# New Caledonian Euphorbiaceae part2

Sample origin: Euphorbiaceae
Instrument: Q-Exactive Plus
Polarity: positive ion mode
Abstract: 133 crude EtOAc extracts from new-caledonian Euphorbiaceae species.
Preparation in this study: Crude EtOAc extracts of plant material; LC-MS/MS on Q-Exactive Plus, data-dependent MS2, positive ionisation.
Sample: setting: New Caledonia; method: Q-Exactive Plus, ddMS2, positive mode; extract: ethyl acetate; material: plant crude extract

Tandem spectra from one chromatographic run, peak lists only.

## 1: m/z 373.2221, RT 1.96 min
S >30%: m/z 63.995,85.029,119.086,133.101,135.117,175.148
M 10-30%: m/z 81.070,95.086,97.029,105.070,107.086,109.102,294.954
W <10%: m/z 93.070,99.081,137.096,147.117,225.886

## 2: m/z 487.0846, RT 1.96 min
S >30%: m/z 185.042,324.024,325.032,361.022
M 10-30%: m/z 343.012,487.082
W <10%: m/z 65.883,65.891,85.029,263.258,335.095,355.174,356.792,362.027,379.036

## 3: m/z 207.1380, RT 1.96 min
S >30%: m/z 95.086,119.086,123.081,149.096,207.138
M 10-30%: m/z 67.055,85.065,105.070,107.086,121.101,123.117,135.044,147.117,161.132,165.127,184.969,189.127
W <10%: m/z 93.070

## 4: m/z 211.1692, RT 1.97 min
S >30%: m/z 123.117,135.117,175.148
M 10-30%: m/z 55.055,71.050,81.070,83.086,95.086,107.086,109.102,119.086,121.101,133.101,179.070
W <10%: m/z 93.070,105.070,124.120,193.159

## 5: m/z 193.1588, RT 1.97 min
S >30%: m/z 95.086,119.086,121.101,133.101,135.117,175.148,193.159
M 10-30%: m/z 69.070,81.070,93.070,105.070,107.086,109.101,123.081,123.117,137.096,147.117,149.133

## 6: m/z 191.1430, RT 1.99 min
S >30%: m/z 107.086,131.085,133.101,173.132,191.143
M 10-30%: m/z 61.011,93.070,95.086,105.070,109.101,119.086,121.101,135.080,145.101,147.117,149.096,149.132,158.109

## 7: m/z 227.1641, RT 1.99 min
S >30%: m/z 71.050,93.070,95.050,95.086,99.044,99.081,107.086,109.065,109.101,121.101,127.075,133.101,153.091,173.132,227.164
M 10-30%: m/z 97.065,125.096,171.102

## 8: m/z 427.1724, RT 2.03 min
S >30%: m/z 114.091,219.017,237.028,283.122
M 10-30%: m/z 77.891,293.149,303.129,378.341

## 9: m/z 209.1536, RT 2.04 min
S >30%: m/z 95.050,97.065,107.086,109.065,109.101,121.101,133.101,149.132,153.091,173.132,191.143,209.154
M 10-30%: m/z 95.086,135.080,135.117,163.148,165.127,203.938

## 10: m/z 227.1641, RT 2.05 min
S >30%: m/z 95.049,121.101,133.101,153.091
M 10-30%: m/z 71.050,81.070,93.070,95.086,97.065,99.044,99.081,107.086,109.101,139.112,149.132,151.112,173.132,191.143

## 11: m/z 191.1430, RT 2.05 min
S >30%: m/z 107.086,131.085,133.101,173.132,191.143
M 10-30%: m/z 69.070,93.070,105.070,109.101,119.086,121.101,135.080,135.117,145.101,147.117,149.133,158.109,163.148

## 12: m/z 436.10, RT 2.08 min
S >30%: m/z 303.050,304.053
M 10-30%: m/z 73.029
W <10%: m/z 191.034

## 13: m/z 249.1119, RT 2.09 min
S >30%: m/z 131.085,159.080,187.075,189.091,204.078,249.112
M 10-30%: m/z 129.070,143.085,157.064,161.096,171.080,188.924,203.106,216.078,221.117,231.100
W <10%: m/z 145.065,170.915

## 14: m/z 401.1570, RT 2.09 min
S >30%: m/z 204.076,357.976,401.156
M 10-30%: m/z 315.966,375.984,377.017
W <10%: m/z 166.201,189.052,203.052,205.079,228.925,237.886,323.907,356.970,371.954,388.961,391.964,392.958

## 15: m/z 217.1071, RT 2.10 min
S >30%: m/z 111.044,155.070,173.081
M 10-30%: m/z 55.055,83.050,101.060,157.011,217.107
W <10%: m/z 85.065,87.044,89.024,89.060,112.048,127.075,129.055,156.074

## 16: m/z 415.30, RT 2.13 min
S >30%: m/z 114.092
M 10-30%: m/z 115.095,228.159
W <10%: m/z 96.081,132.102,209.165,227.175,229.163,245.186,341.241

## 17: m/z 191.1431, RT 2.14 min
S >30%: m/z 107.086,121.101,131.086,133.101,173.132,191.143
M 10-30%: m/z 69.070,81.070,93.070,95.086,105.070,119.086,135.080,135.117,145.101,147.117,149.132,163.148

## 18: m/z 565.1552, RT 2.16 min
S >30%: m/z 71.050,85.029,287.055
M 10-30%: m/z 288.059,329.065,383.076
W <10%: m/z 57.034,69.034,73.029,97.029,129.055,299.054,353.067,365.065,401.086

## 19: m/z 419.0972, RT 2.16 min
S >30%: m/z 287.055
M 10-30%: m/z 73.029,288.058
W <10%: m/z 299.055,329.065,353.065,383.076

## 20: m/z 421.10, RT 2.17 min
S >30%: m/z 287.054,288.058
M 10-30%: m/z 73.029,289.060
W <10%: m/z 74.032,300.058,330.069,354.068,384.079

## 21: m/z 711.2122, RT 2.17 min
S >30%: m/z 85.029,287.055
M 10-30%: m/z 71.050,83.050
W <10%: m/z 57.034,73.029,97.029,111.044,129.055,288.058,299.055,329.064,353.066,383.077,401.087,419.097

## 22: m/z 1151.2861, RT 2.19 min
S >30%: m/z 301.089
M 10-30%: m/z 155.031,309.036,587.137
W <10%: m/z 169.047,302.092,308.028,345.046,441.078,595.071

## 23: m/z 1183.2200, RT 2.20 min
S >30%: m/z 626.014,627.018
M 10-30%: m/z 358.984,424.994
W <10%: m/z 376.994,399.987,400.994,412.995,427.010,451.011,628.021

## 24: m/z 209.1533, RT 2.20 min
S >30%: m/z 165.127
M 10-30%: m/z 69.034,83.050,95.050,95.086,107.086,109.065,121.101,123.081,149.059,149.096,149.132,151.112,191.143,203.938,209.153
W <10%: m/z 81.070,173.132

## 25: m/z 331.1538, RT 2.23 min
S >30%: m/z 137.060,151.075,163.075,189.091,227.106,253.086,253.122,255.101
M 10-30%: m/z 119.049,129.070,149.060,157.064,161.060,195.081,221.060,221.096,225.091,285.112

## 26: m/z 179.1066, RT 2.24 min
S >30%: m/z 107.086,133.101,179.107
M 10-30%: m/z 93.070,134.956,161.096
W <10%: m/z 81.070,91.055,95.086,105.070,109.101,119.086,121.065,123.117,134.104,135.117,150.951,157.011

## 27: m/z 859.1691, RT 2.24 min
S >30%: m/z 155.031,309.036,441.079
M 10-30%: m/z 308.029,310.040,442.082,595.071
W <10%: m/z 596.068

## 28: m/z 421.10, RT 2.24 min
S >30%: m/z 287.055,288.058
M 10-30%: m/z 73.029,289.060
W <10%: m/z 74.032

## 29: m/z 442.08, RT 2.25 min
S >30%: m/z 155.031,308.029,309.035
M 10-30%: m/z 310.039,347.034,371.035
W <10%: m/z 73.029,156.034,299.055,331.041,345.045,346.047,371.956,383.033,442.080

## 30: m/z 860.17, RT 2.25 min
S >30%: m/z 155.032,309.037,441.079,442.082,597.061
M 10-30%: m/z 308.029,310.040,595.075
W <10%: m/z 596.073
